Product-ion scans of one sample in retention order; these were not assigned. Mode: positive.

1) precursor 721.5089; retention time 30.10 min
548.7799	6
591.5153	6
633.6765	5
646.4590	6
647.5283	8
658.7540	5
659.7070	7
660.8689	27
661.6092	59
663.4928	7
665.5720	8
675.7232	5
684.7193	8
685.6200	15
686.6408	7
702.6514	67
703.6156	100
704.6898	16

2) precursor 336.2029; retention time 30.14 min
97.1255	5
123.1526	13
164.0764	13
168.1604	4
179.2088	5
204.1269	5
222.1538	8
248.2803	7
276.2948	19
277.2892	7
278.2171	7
290.2803	11
294.1822	6
300.2791	14
301.1530	7
308.2594	6
318.2587	100
319.2164	32

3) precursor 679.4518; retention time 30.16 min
567.2841	8
605.4558	8
607.3542	6
623.3098	48
661.4249	100
662.4298	21

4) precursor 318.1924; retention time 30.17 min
99.0942	7
123.0659	13
157.0952	7
164.1604	12
180.1553	9
195.1742	10
204.2099	7
215.1776	7
244.1825	6
255.1264	6
258.1649	14
260.1974	14
272.2010	7
276.3110	9
282.1155	9
283.0989	16
300.2148	100
301.0904	92

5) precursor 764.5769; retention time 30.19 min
102.1281	100
109.1014	5
123.0813	5

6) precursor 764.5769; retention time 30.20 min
197.1559	4
228.2303	4
446.4020	7
478.4402	5
604.2177	4
634.5794	5
688.0524	5
704.7461	17
706.4998	10
716.8007	6
718.4938	6
728.7487	15
729.7507	5
736.4770	5
745.5811	23
746.6185	100
747.6602	26
755.8422	6

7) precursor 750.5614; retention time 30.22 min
620.5669	7
663.4962	11
673.9544	6
675.4979	6
687.9863	8
689.7710	19
690.6986	18
691.7275	10
692.6962	9
697.1464	8
704.7363	7
706.7946	9
713.7964	7
714.7346	16
715.7275	16
731.7809	84
732.7078	100
733.6597	26

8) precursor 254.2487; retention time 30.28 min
137.0944	16
151.1916	5
154.1996	8
155.1692	10
169.0794	4
179.0976	16
180.1467	5
190.1241	5
194.1496	29
196.1823	28
197.1350	9
208.1813	15
212.1212	11
218.1642	13
219.2116	11
220.2562	5
236.1396	100
237.1748	31

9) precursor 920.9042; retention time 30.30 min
433.3878	5
586.3200	6
647.7692	7
697.3759	5
780.1436	6
844.5708	6
846.7886	6
858.2789	5
860.0670	5
860.7161	25
862.6890	12
874.8766	6
876.9806	5
884.6576	17
885.7100	14
902.2776	57
902.8801	100
903.8892	53

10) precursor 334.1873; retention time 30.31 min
97.1341	13
101.1021	15
109.0620	10
113.0767	11
115.1348	11
123.1369	11
149.0482	9
168.9778	8
171.1567	11
180.1458	10
204.1717	9
274.1597	22
276.1893	9
298.2520	10
299.1661	9
315.3219	9
316.2337	100
317.2620	34

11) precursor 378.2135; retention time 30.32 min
97.0939	7
99.1089	4
115.1028	4
123.0512	8
222.1979	5
248.1514	5
290.2086	4
318.3197	13
319.2950	6
320.2726	13
332.2809	7
334.4015	5
336.3551	5
342.4140	8
343.2766	4
350.3206	5
360.2580	100
361.1989	17

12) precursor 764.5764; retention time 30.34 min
446.9385	5
576.5690	6
670.3994	7
676.2538	6
688.7061	5
689.6979	7
690.7127	8
704.5900	24
705.7565	5
706.7004	7
710.2067	6
728.5861	27
729.5212	7
730.5117	7
736.7014	6
745.7148	13
746.6165	100
747.6954	24

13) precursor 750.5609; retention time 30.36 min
562.5295	5
617.6155	6
618.5918	5
661.2754	6
662.6773	14
663.5644	14
674.6566	6
689.7138	16
690.5508	27
692.5786	9
696.7021	5
704.5598	7
713.6878	10
714.6503	18
715.6814	17
731.6682	63
732.6616	100
733.6757	33

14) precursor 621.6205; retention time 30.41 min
155.1441	5
169.0137	4
211.1367	4
309.2256	4
365.3412	7
449.3672	4
521.4230	4
533.4792	10
547.4328	5
559.5820	6
561.3923	18
563.3820	6
565.4324	8
575.5128	6
585.4845	15
586.4996	4
603.4631	100
604.4584	14

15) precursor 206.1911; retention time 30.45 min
124.1303	4
132.0673	5
135.1800	7
148.1699	5
149.1650	18
150.1554	20
160.1502	39
161.1467	5
162.0965	20
163.1923	8
164.1302	23
164.9930	16
171.0089	12
173.0783	5
178.1652	36
188.1135	59
189.1317	100
191.0819	18

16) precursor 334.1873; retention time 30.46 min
101.1102	11
109.0854	13
113.1228	12
115.0841	13
123.0681	7
149.0373	9
167.0857	6
169.0906	6
171.1367	15
274.2065	21
276.2381	12
288.2824	9
292.2343	9
298.1240	9
299.1879	7
306.3020	8
316.2484	100
317.1618	36

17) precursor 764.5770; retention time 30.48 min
506.4538	5
565.4428	4
592.5438	4
675.6497	6
676.5450	5
692.5657	6
703.9210	5
704.5923	10
705.6844	4
706.5270	4
720.9578	4
728.6464	10
729.5688	7
730.7069	4
744.9297	5
745.7609	23
746.6187	100
747.6986	28

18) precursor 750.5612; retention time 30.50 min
463.3525	5
649.5738	5
661.1635	5
663.4586	5
673.5697	5
687.6295	5
689.6726	11
690.6422	18
692.5945	5
703.5413	4
704.4203	4
705.7429	6
708.7014	4
714.6461	12
715.6131	12
731.6013	38
732.5760	100
733.6231	25

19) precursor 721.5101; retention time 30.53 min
591.4953	6
633.6246	7
647.5834	7
658.5721	7
659.5843	6
660.7450	18
661.5322	62
663.5121	9
664.6039	5
665.5435	7
675.6129	6
677.5956	7
684.8115	10
685.7061	13
701.9277	6
702.6472	62
703.5808	100
704.7508	18

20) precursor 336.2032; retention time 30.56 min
115.1281	7
123.0823	9
137.1569	7
164.1596	12
179.1609	5
182.2278	5
222.2006	8
237.1987	5
251.1947	4
276.2009	16
278.1822	6
290.3038	7
294.1424	5
300.2185	10
301.3054	5
317.3504	11
318.2433	100
319.1676	22

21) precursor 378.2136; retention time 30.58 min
101.1316	5
115.0976	4
123.0942	5
141.0872	4
153.1214	4
222.2343	4
248.2693	4
290.2107	5
304.3553	4
318.2537	18
320.2755	6
332.2201	6
336.4109	8
342.3285	10
350.2744	5
359.3257	10
360.2845	100
361.2504	18

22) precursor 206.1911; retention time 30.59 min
100.1097	5
108.1134	13
109.9949	7
121.9645	5
135.1219	6
136.0836	57
146.1207	15
147.0485	4
148.1595	12
149.1449	21
161.0225	6
162.1249	7
164.2052	27
177.1748	16
178.1859	6
186.1339	9
188.1046	100
189.1769	34

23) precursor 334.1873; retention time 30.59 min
101.0686	11
109.1231	7
113.0901	14
115.1397	9
123.1452	10
155.1981	6
167.0495	7
169.0010	6
171.0923	12
180.2118	7
235.1862	6
257.1518	6
274.1963	19
276.1670	6
292.1697	6
298.2204	9
316.1509	100
317.1076	40

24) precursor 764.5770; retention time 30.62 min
102.1281	100

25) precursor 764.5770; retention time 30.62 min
351.2849	5
634.1346	11
665.6901	6
676.4634	5
686.7682	6
688.8303	6
701.6111	5
703.8209	6
704.6302	23
705.5990	8
706.6503	10
727.6504	8
728.5549	10
729.6067	14
732.5906	6
745.6377	50
746.6412	100
747.5565	34

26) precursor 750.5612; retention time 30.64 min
661.5793	7
662.5085	13
663.5944	8
673.7953	6
674.8583	6
679.7058	6
687.6342	6
688.7599	6
689.7178	12
690.6537	10
692.5002	7
706.5771	10
713.6800	6
714.6908	14
715.5822	14
731.8389	55
732.6641	100
733.5152	33

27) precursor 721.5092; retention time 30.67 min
533.4650	5
591.4952	7
632.6887	5
658.7288	5
659.8190	7
660.6364	15
661.4806	66
662.6500	6
663.5607	10
665.3605	12
675.7025	6
677.7820	5
684.6727	8
685.6205	20
687.8891	5
702.6461	66
703.6283	100
704.6913	19

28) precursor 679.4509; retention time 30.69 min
551.3582	3
567.3322	11
605.3479	10
607.4408	7
619.5261	4
623.3403	55
660.8946	29
661.5451	100
662.4868	25

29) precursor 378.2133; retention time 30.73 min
97.0782	7
99.0409	5
123.0556	6
165.1582	4
206.1755	4
208.1634	5
248.1624	6
290.2543	5
318.2371	16
320.2900	7
332.3853	4
334.3254	4
336.3036	6
342.2284	8
343.3016	4
350.3565	4
360.2431	100
361.2025	23

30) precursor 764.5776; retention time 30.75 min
95.0861	3
102.1281	100
109.1024	6
123.0818	6
123.1178	5
310.7989	3
396.8608	3
436.1671	4
628.4805	4

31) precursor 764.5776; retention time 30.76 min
492.4163	7
521.6713	5
633.5813	5
665.7666	7
676.5926	7
686.6711	9
690.6462	5
703.8167	5
704.6906	27
722.5655	8
728.4734	18
729.3199	6
733.4350	5
736.2737	6
744.8346	6
745.8210	45
746.6640	100
747.5797	37

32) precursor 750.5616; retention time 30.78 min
619.5104	6
620.4070	10
636.3240	9
661.6534	8
663.4114	13
674.6640	7
687.6173	10
690.0021	12
690.6442	14
691.7307	9
692.6299	12
704.8329	9
713.6788	10
714.6530	16
715.5329	12
731.6425	77
732.5862	100
733.5688	45

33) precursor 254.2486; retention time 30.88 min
137.1010	37
138.0301	8
142.1133	8
150.1735	10
155.1910	27
179.0818	11
180.2098	11
182.1700	23
194.2356	44
196.1888	26
197.1768	17
208.0260	8
212.1384	8
218.2351	10
219.2543	8
222.1691	10
236.1261	100
237.1458	32

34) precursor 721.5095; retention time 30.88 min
591.4907	7
605.2827	7
607.3693	6
633.5004	5
643.6031	5
647.5084	7
658.6287	7
660.6085	14
661.4803	75
663.5296	9
665.3713	9
675.5569	8
684.6605	10
685.6411	18
686.7505	8
702.7188	76
703.6505	100
704.6109	16

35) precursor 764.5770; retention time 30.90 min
574.4813	6
575.8979	6
676.0651	6
677.0311	5
701.0615	5
701.8298	7
702.6254	5
703.6214	10
704.6517	10
706.6932	6
727.9052	8
728.8821	13
729.9003	12
735.0984	7
745.0179	6
745.7872	41
746.6108	100
747.6466	36

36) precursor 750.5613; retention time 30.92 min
577.5869	6
632.4509	6
646.9454	5
651.5479	5
661.6003	7
662.5185	8
663.5942	11
675.6184	5
678.6208	5
689.5295	12
690.6355	19
691.5273	5
692.5790	7
714.7751	12
715.6525	10
731.6834	51
732.5962	100
733.6379	31

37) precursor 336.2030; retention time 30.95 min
123.1077	9
137.0382	9
164.1788	19
204.1883	6
222.2310	9
234.1701	5
237.2640	7
261.1166	6
276.2159	18
277.2002	6
278.2283	9
290.1538	6
294.3289	8
300.2245	15
301.1002	10
317.2013	5
318.2193	100
319.2644	28

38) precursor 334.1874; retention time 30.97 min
97.1023	12
100.9781	11
109.1358	7
113.1493	12
114.9161	11
123.0277	13
149.1015	7
167.1030	7
169.0741	8
171.1307	11
180.2121	11
274.2122	20
276.2709	14
298.2678	8
306.1544	7
315.2997	6
316.2456	100
317.1786	38

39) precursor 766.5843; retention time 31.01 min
177.0788	3
291.1548	8
661.5677	4
678.4598	3
679.5941	5
705.4459	6
706.4646	9
708.5729	4
730.7433	5
731.6136	5
747.7612	29
748.7886	73
749.5398	100

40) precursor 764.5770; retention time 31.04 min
223.0597	6
228.9988	7
404.1755	8
607.4572	7
676.7158	7
687.0634	7
701.8824	7
702.6970	9
704.5979	21
706.5682	16
718.8259	11
728.4570	19
729.6230	18
730.8042	7
745.8798	60
746.6768	100
747.5488	42
748.2391	7

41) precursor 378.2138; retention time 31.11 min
99.0894	3
123.0001	7
152.0961	3
222.1348	3
248.2031	3
318.3029	12
320.2294	8
321.2961	5
332.2607	8
342.3309	8
343.1279	6
359.3067	6
360.2691	100
361.3361	12

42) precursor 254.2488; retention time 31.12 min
100.0930	65
123.0516	6
137.1288	27
142.0702	7
154.1646	10
155.1767	18
164.1900	9
169.2140	7
176.1598	5
179.2324	15
180.2201	10
182.1893	21
194.1382	32
196.2451	30
197.1743	12
219.1904	7
236.1493	100
237.1450	39

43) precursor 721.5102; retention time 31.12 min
533.3138	6
591.3647	8
605.4179	7
632.6143	6
633.6135	8
647.5193	6
659.8685	8
660.7257	20
661.4836	47
664.6041	5
665.4897	11
675.7191	8
676.7450	5
684.7059	7
685.7238	17
702.6536	66
703.6147	100
704.6693	14

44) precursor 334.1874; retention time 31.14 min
97.0464	14
101.0860	14
109.0752	7
115.0834	9
123.1146	11
155.1975	7
167.1763	7
169.0930	12
171.1196	8
220.1652	6
246.2308	8
274.1958	28
275.3041	6
276.2666	12
292.2583	8
299.0681	9
316.2506	100
317.1588	34

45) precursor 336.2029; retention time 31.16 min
123.1188	14
137.1104	7
162.1398	5
164.1104	8
222.2083	8
237.2078	7
262.3200	6
276.2691	13
277.3342	7
278.1990	8
290.1963	10
293.2722	6
294.2729	6
299.7844	5
300.7906	16
308.3188	6
318.2099	100
319.2729	32

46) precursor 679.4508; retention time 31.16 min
551.2340	3
567.4142	7
605.4609	7
607.4793	5
623.3457	41
661.4049	100
662.4832	19

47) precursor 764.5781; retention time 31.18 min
239.1465	9
475.2806	5
622.3972	5
634.2851	5
662.5232	7
669.5590	6
676.4743	9
690.8136	9
704.6051	22
706.2697	12
709.6171	6
711.6262	6
728.5945	5
729.5626	21
730.6799	6
745.9042	58
746.6974	100
747.5332	42

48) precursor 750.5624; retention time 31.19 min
620.5684	7
661.6622	8
662.6313	6
663.5363	13
672.7345	7
674.5344	6
676.5940	6
686.6594	7
687.8137	9
689.6172	11
690.6094	14
692.6611	6
704.5512	7
714.6632	15
715.6709	11
731.7233	67
732.6499	100
733.6308	35

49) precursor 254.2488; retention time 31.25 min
123.0945	7
137.0582	19
150.1579	8
151.1649	10
154.1474	11
155.0688	19
168.1269	24
179.1764	16
182.1578	12
184.0820	7
194.2321	34
196.1167	38
197.0644	10
208.1881	11
218.0900	16
219.1394	7
236.1532	100
237.2009	35

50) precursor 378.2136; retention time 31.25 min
109.0361	6
122.1540	3
123.0063	8
137.0588	4
152.1614	3
290.2787	6
300.2675	5
318.1794	18
319.1650	5
320.2520	5
332.2071	10
334.3162	3
336.3096	6
342.2826	11
343.1868	6
350.2709	4
360.2531	100
361.1738	18

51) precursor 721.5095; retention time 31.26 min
589.6243	6
591.5937	7
632.5673	6
633.6306	7
647.6174	6
658.8369	8
659.8440	6
660.7590	19
661.5292	65
662.5768	6
663.5698	7
664.5140	6
665.5281	17
684.8289	10
685.7906	15
702.6525	72
703.6047	100
704.5803	19

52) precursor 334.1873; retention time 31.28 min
97.1234	10
101.1032	15
109.1160	7
113.0878	6
115.1414	8
123.0958	6
149.0925	9
168.9318	11
171.0376	13
180.1743	6
204.0836	6
274.1127	23
292.3419	9
298.1328	6
299.0393	9
306.2589	13
316.2221	100
317.2273	35

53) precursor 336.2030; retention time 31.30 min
123.1291	16
164.1471	7
169.1204	6
197.1663	6
205.8052	8
222.1177	13
248.2082	5
262.1325	5
276.1381	19
277.2148	7
278.1656	7
294.3107	8
300.2002	12
301.1803	7
308.2467	6
317.3699	6
318.1980	100
319.2178	26

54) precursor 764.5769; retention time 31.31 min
102.1281	100
109.1020	5
123.0811	4
293.1346	3

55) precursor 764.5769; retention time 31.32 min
185.2208	7
547.9216	7
572.9989	7
655.7181	8
665.6450	9
675.4788	9
676.5170	7
701.6208	7
704.4395	27
707.6841	8
718.9796	8
728.8074	27
729.7766	20
730.6364	8
732.6627	8
745.8323	51
746.6282	100
747.6613	36

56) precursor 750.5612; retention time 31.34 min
463.5507	5
480.6908	5
606.5932	6
609.7592	5
637.8380	5
661.5630	5
662.9909	5
663.6655	13
689.6123	15
690.6078	18
692.6188	5
704.6727	5
713.8913	7
714.6729	9
715.6444	13
731.6318	58
732.6033	100
733.6549	24

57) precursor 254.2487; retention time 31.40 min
137.0776	11
139.1499	7
151.1695	8
155.1796	13
168.1354	23
169.1678	7
179.1315	22
180.2158	12
182.1664	27
194.1389	21
196.2210	32
208.1966	11
212.2683	6
218.2127	8
219.1772	13
220.2155	7
236.1357	100
237.0988	26

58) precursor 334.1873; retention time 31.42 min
97.1124	8
101.1015	13
109.0989	9
113.1256	11
123.1370	10
149.0355	10
169.0720	12
171.0924	9
220.1764	7
235.1711	8
274.1966	22
276.2664	7
288.2740	8
298.1283	9
299.1135	13
306.2776	9
316.1915	100
317.2618	28

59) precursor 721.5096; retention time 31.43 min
533.5068	6
535.4875	6
589.5416	6
591.4580	8
605.4717	10
633.6277	7
647.6075	9
658.6532	8
660.8514	23
661.5389	66
663.5924	6
665.4017	14
675.6747	10
685.6228	21
686.7310	7
702.6369	60
703.5964	100
704.6960	25

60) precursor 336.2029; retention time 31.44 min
123.1174	11
137.1299	6
164.1169	11
179.2054	5
182.1313	10
222.2607	6
248.2342	5
251.2548	7
274.1775	5
276.2670	21
278.2583	8
290.2894	11
294.1681	6
300.1952	17
301.2125	12
317.3258	7
318.2364	100
319.1613	30

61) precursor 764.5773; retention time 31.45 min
102.1281	100
109.1010	4
123.0808	3

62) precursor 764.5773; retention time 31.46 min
335.2898	6
634.4970	6
676.5875	8
693.7943	7
701.9827	7
702.7002	6
703.8492	9
704.6449	17
705.6443	6
706.6724	6
711.6853	10
718.6804	7
728.4999	17
729.6212	10
730.4822	9
745.8671	38
746.6813	100
747.6701	33

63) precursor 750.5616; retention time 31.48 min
619.7770	6
661.5642	10
662.7696	14
663.5667	10
673.9455	5
677.7140	5
687.7242	7
689.5072	12
690.6003	19
692.4815	8
703.8943	5
707.6579	5
713.5864	7
714.6058	21
715.5837	12
731.6024	61
732.6052	100
733.6005	20

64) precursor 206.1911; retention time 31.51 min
86.0765	14
122.1523	6
131.0848	13
142.0766	4
146.1878	4
147.0855	9
159.0534	4
161.1929	19
164.1355	20
176.1734	15
176.9693	7
178.1985	17
187.2267	5
188.1616	100
189.1596	36

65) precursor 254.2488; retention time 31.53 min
121.1168	4
137.0776	24
138.1087	10
155.1935	23
164.1843	7
168.1823	31
179.1037	21
180.1741	6
194.2172	17
195.2367	9
196.1022	27
197.1847	6
201.2057	5
208.2162	9
212.2077	11
222.1853	4
236.1482	100
237.1924	47

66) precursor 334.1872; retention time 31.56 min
97.0830	12
101.0892	9
109.1443	11
113.0832	8
115.0966	9
123.1335	12
149.1160	11
169.0687	8
171.0628	12
180.1829	8
194.1793	6
274.2159	22
276.1964	8
288.2500	9
298.1966	7
299.2479	8
316.1325	100
317.1430	43

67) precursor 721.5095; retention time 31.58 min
291.1425	6
309.1512	4
335.2018	3
617.3891	3
661.6422	10
662.5787	20
663.4993	19
666.4064	3
686.6686	6
687.5455	5
703.7374	30
704.7881	67
705.5120	100

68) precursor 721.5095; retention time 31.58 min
605.4704	6
633.5580	10
643.6241	7
647.5403	11
658.8655	8
659.6578	8
661.3275	87
662.3721	10
663.5764	11
664.8867	8
665.5412	9
675.6829	9
684.4988	8
685.6694	20
686.6816	8
702.6721	79
703.6118	100
704.6072	22

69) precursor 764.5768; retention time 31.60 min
632.9930	4
650.5367	4
662.8137	5
676.6266	5
687.8755	4
693.8879	7
701.7557	8
702.6706	6
704.3441	22
705.7032	5
706.8317	7
728.0433	8
729.0364	6
729.7668	10
744.8791	6
745.7529	44
746.6579	100
747.7033	20

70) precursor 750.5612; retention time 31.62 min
577.5886	6
618.5570	5
657.6581	4
661.6578	6
662.6431	7
663.5284	9
675.5984	5
686.7062	5
688.9625	5
689.6661	11
690.5809	18
704.8043	8
713.5605	6
714.5925	13
715.5493	20
731.7261	75
732.6392	100
733.6276	21

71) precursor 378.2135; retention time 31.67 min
99.1196	5
111.1411	4
115.0918	6
179.1113	4
248.2341	5
308.3694	4
316.2683	7
318.2348	12
320.2966	6
321.2342	4
334.2753	6
336.2213	10
342.2655	10
343.2258	5
350.3846	4
359.2441	6
360.2882	100
361.1853	18

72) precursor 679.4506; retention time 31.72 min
567.3123	9
605.3447	10
607.3913	5
619.5476	4
623.3391	48
660.8448	17
661.5301	100
662.4728	22

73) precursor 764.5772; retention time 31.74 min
101.0777	3
102.1281	100
123.0813	3
247.2063	3
291.2340	3
338.8999	3
459.9373	3
574.7133	3
675.6574	3

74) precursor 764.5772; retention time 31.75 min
543.1237	5
574.3745	7
634.5691	6
646.6445	8
674.7236	6
676.6183	5
686.5841	8
702.6193	5
703.5952	7
704.6748	18
706.6909	6
718.5674	5
727.6393	5
728.6746	18
729.6384	12
745.8993	59
746.6823	100
747.5988	28

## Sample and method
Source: Homo sapiens
Acquired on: LTQ Orbitrap Velos
Time: 24 h
Treatment: SARS-CoV-2 infection (USA-WA1/2020)
Material: cells
Strain: HEK293T-ACE2
Study: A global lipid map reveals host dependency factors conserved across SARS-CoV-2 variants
